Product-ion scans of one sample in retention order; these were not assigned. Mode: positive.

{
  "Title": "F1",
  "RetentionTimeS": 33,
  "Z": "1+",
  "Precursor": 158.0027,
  "masses": [78.998,97.008,106.992,125.002,130.008,158.003],
  "heights": [222,442,1000,886,13,39]
}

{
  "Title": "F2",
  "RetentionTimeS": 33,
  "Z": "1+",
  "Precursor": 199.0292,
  "masses": [78.998,84.960,93.070,97.008,106.992,107.086,111.081,125.003,130.008,135.081,135.117,139.076,148.019,153.091,158.003,163.076,168.967,170.962,175.985,176.013,181.086,186.977,188.973,196.962],
  "heights": [84,14,12,239,805,16,11,1000,16,25,11,17,11,17,821,10,14,17,22,256,20,21,174,69]
}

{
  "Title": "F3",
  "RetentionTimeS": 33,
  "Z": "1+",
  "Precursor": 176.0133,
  "masses": [78.998,97.008,106.992,120.024,125.003,130.008,148.018,158.003,166.029,176.013],
  "heights": [93,307,744,11,1000,25,48,437,24,146]
}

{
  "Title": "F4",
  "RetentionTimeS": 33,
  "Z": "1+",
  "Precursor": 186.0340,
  "masses": [75.936,84.960,93.946,97.008,98.976,99.960,100.967,111.957,115.954,116.962,116.986,117.970,118.978,121.008,123.974,132.957,133.965,134.973,134.997,139.018,144.957,150.967,151.975,162.967,163.018,163.115,167.964,181.029],
  "heights": [180,96,88,28,33,19,216,34,281,323,49,94,108,142,59,442,355,225,65,113,196,180,69,404,1000,39,33,579]
}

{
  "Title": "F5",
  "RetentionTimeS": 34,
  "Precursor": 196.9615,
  "masses": [81.070,90.977,95.050,95.086,105.070,107.086,109.065,109.102,111.960,123.081,128.020,133.101,135.117,137.060,137.096,151.075,151.112,155.949,155.974,158.982,161.096,168.967,173.984,179.070,179.107,186.977,194.965,196.962],
  "heights": [18,1000,15,16,13,17,23,14,76,12,31,29,12,20,22,19,16,30,27,23,14,66,13,13,48,106,23,646]
}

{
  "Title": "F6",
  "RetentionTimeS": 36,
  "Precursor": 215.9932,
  "masses": [78.998,80.948,97.008,106.993,121.008,139.018,144.024,146.987,151.939,162.034,164.998,174.982,192.977,192.993,210.987],
  "heights": [29,110,74,35,237,225,283,122,24,185,174,232,248,1000,30]
}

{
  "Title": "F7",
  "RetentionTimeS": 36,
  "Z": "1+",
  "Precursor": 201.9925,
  "masses": [78.998,91.027,97.008,102.013,106.992,120.024,130.008,142.920,148.019,150.982,160.930,168.993,178.977,196.989],
  "heights": [196,20,747,52,15,306,1000,11,742,31,18,27,30,12]
}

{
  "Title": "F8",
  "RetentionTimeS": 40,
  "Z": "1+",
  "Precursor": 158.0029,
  "masses": [78.998,84.960,97.008,102.971,106.992,125.003,130.008,148.018,158.003],
  "heights": [201,36,484,10,976,1000,16,12,48]
}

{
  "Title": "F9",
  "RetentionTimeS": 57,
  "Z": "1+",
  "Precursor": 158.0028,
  "masses": [78.998,84.960,97.008,106.992,125.003,130.008,158.003],
  "heights": [166,27,459,866,1000,14,38]
}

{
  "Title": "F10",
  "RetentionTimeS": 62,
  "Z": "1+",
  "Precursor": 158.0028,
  "masses": [78.998,97.008,106.992,125.003,130.008,134.997,158.003],
  "heights": [182,471,868,1000,15,10,37]
}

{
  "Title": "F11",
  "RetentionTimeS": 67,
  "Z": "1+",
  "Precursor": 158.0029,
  "masses": [78.998,97.008,106.992,125.003,130.008,158.003],
  "heights": [160,460,840,1000,12,44]
}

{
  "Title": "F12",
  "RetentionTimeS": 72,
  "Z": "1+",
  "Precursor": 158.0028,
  "masses": [78.998,97.008,106.992,111.969,125.003,130.008,134.996,158.003],
  "heights": [182,490,862,12,1000,14,12,44]
}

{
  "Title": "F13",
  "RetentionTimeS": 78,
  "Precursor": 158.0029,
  "masses": [78.998,97.008,98.976,102.092,106.992,111.969,116.986,125.003,130.008,134.997,158.003],
  "heights": [165,479,11,14,881,16,12,1000,12,15,34]
}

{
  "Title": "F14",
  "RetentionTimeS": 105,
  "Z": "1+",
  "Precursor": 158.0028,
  "masses": [78.998,95.086,97.008,98.976,102.092,106.992,111.969,112.076,112.084,116.986,125.003,130.009,134.996,148.019,158.003],
  "heights": [150,13,489,13,17,885,20,12,12,20,1000,12,20,13,34]
}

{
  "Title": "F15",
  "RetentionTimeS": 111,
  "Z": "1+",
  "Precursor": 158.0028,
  "masses": [78.998,94.074,95.086,97.008,98.069,98.976,102.092,106.992,111.969,112.076,116.986,125.003,130.008,134.997,158.003],
  "heights": [172,10,19,462,12,12,14,894,23,11,18,1000,20,25,36]
}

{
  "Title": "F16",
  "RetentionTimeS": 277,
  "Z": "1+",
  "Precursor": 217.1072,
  "masses": [79.055,80.949,81.070,83.050,85.065,89.060,93.071,95.086,97.065,99.081,101.060,107.086,111.044,111.081,113.060,121.101,125.060,129.055,135.117,139.076,139.112,155.070,163.112,167.070,173.081,181.122,199.096,217.106],
  "heights": [79,170,78,181,104,89,151,149,113,89,130,91,627,139,89,116,105,277,135,217,88,1000,100,96,993,79,145,941]
}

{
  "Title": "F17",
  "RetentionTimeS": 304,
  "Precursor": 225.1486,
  "masses": [81.070,95.086,97.065,98.985,99.045,105.070,107.086,109.065,109.102,119.086,121.101,123.081,123.117,133.101,137.096,147.117,149.096,155.047,161.095,165.091,165.128,167.107,179.107,183.138,189.128,207.101,207.138,225.148],
  "heights": [172,190,191,191,1000,169,513,408,438,206,287,327,200,149,199,269,414,175,226,171,298,441,179,435,216,149,629,649]
}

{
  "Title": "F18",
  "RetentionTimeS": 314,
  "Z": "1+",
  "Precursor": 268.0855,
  "masses": [93.070,95.086,109.065,110.061,117.091,121.101,131.991,145.102,166.095,171.033,184.061,189.044,194.088,209.049,210.120,215.108,227.059,233.118,245.048,245.070,250.082,250.115,250.152,251.129,263.080,268.089],
  "heights": [16,12,10,13,36,12,11,13,10,58,26,52,14,57,20,13,494,22,41,1000,10,23,30,11,396,16]
}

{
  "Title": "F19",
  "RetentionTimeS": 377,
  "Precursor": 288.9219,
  "masses": [81.071,90.977,93.071,95.050,95.086,97.065,99.045,99.081,107.086,109.065,109.102,119.086,121.065,121.101,123.081,135.080,137.096,140.116,149.097,151.075,174.055,174.149,175.152,207.100,220.935,236.137,243.138,271.132],
  "heights": [39,1000,37,25,33,20,28,19,41,26,41,26,22,22,36,23,25,23,26,24,17,34,34,64,377,18,18,31]
}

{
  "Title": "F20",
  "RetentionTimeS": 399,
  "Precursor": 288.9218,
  "masses": [81.071,85.066,90.977,91.055,93.070,95.086,97.065,99.044,99.080,105.070,107.086,109.065,109.102,119.086,121.101,123.081,133.101,135.080,135.117,143.087,149.096,151.076,207.138,212.136,220.935,254.184,257.074,271.169],
  "heights": [26,54,1000,18,27,34,31,22,15,18,27,29,24,22,26,33,20,19,16,18,21,21,24,18,405,20,17,88]
}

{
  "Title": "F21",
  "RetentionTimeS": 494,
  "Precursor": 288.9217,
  "masses": [81.071,83.050,90.977,93.070,95.049,95.086,97.102,105.070,107.086,109.102,119.086,121.102,123.117,124.121,133.101,135.117,145.102,147.117,149.096,151.112,161.133,217.196,220.934,235.206,236.174,254.183,271.135,271.170],
  "heights": [29,18,1000,20,23,31,33,19,38,33,22,28,26,20,26,19,18,33,17,22,24,33,388,23,27,55,20,21]
}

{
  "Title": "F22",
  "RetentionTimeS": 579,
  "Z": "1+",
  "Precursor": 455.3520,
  "masses": [81.070,83.086,93.070,95.086,97.102,105.070,107.086,109.102,119.086,121.102,123.117,133.102,135.117,137.132,145.101,147.117,159.117,171.117,173.096,185.133,201.128,227.144,275.164,299.201,327.232,353.248,437.348,455.357],
  "heights": [318,211,178,529,222,215,492,433,161,383,229,151,208,253,206,173,182,144,132,172,160,138,139,153,159,134,364,1000]
}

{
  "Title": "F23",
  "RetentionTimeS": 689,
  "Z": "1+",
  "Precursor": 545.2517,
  "masses": [128.923,151.021,165.055,170.970,179.016,193.068,197.026,207.083,235.079,239.056,253.089,257.154,258.161,259.169,262.139,263.146,267.105,274.960,291.141,303.027,309.152,323.168,331.022,333.243,359.090,365.215,387.085,429.131],
  "heights": [25,17,16,46,133,14,23,30,713,24,15,15,13,28,16,38,13,29,1000,35,88,17,196,14,24,180,909,51]
}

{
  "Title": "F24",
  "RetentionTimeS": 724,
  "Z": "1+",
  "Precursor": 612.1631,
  "masses": [91.058,218.872,223.064,225.043,227.022,266.999,268.979,281.051,283.031,285.010,297.083,299.062,303.020,355.070,373.082],
  "heights": [67,10,232,207,64,10,16,123,55,67,114,1000,19,315,31]
}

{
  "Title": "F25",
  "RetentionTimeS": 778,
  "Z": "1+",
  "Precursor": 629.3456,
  "masses": [91.058,179.016,197.027,207.084,223.064,235.079,253.090,263.147,274.960,286.010,287.008,291.141,299.061,300.060,301.059,303.026,309.152,331.022,333.242,355.070,356.071,357.068,358.069,362.026,365.215,387.085,432.088,461.158],
  "heights": [70,115,27,22,22,684,32,44,34,23,22,1000,20,28,34,24,135,212,28,19,48,57,48,19,399,688,18,32]
}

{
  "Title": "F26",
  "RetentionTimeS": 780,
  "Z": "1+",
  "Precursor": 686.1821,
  "masses": [91.058,114.074,131.869,149.045,167.056,223.064,225.043,225.065,227.022,229.002,268.979,281.051,283.032,285.010,285.040,297.083,297.110,299.062,303.020,304.856,339.041,342.997,355.070,359.029,371.101,373.082,429.088,660.620],
  "heights": [244,11,11,17,26,436,322,11,100,14,57,117,59,262,14,125,11,963,49,11,10,14,1000,144,160,132,152,15]
}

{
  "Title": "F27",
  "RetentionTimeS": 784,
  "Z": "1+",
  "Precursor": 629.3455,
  "masses": [90.977,131.035,158.965,179.017,200.951,220.935,221.939,226.953,235.079,288.922,289.926,291.141,309.153,331.023,356.909,365.215,387.085,424.897],
  "heights": [362,16,35,22,14,542,28,38,173,1000,89,191,37,33,62,92,189,30]
}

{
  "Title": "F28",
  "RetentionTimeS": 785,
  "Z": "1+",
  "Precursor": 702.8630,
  "masses": [90.977,146.840,158.964,181.958,194.936,220.934,226.952,226.974,262.923,294.940,362.927,419.274,430.916,672.855],
  "heights": [407,23,337,22,67,37,1000,48,53,46,187,31,39,28]
}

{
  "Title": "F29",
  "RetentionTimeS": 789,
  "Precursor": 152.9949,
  "masses": [79.997,88.005,88.953,89.003,93.070,95.050,97.010,98.008,100.015,101.012,102.022,102.949,106.963,107.086,109.020,111.969,112.018,113.964,115.964,117.960,118.968,126.972,129.979,130.017,133.975,135.970,140.976,152.995],
  "heights": [47,106,172,675,33,27,52,290,250,152,27,35,27,43,53,1000,151,72,81,331,36,33,289,53,37,181,95,28]
}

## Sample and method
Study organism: Lingulodinium
Instrument: Q Exactive
Study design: Environmental metabolomics of seawater dissolved organic matter and sea spray aerosol collected during a spring dinoflagellate red tide at a coastal pier. Samples were taken on successive days to follow changes over the bloom.
Material: sea spray aerosol (PPL extracted)
Method: positive mode
Setting: coastal pier, red tide bloom
Study: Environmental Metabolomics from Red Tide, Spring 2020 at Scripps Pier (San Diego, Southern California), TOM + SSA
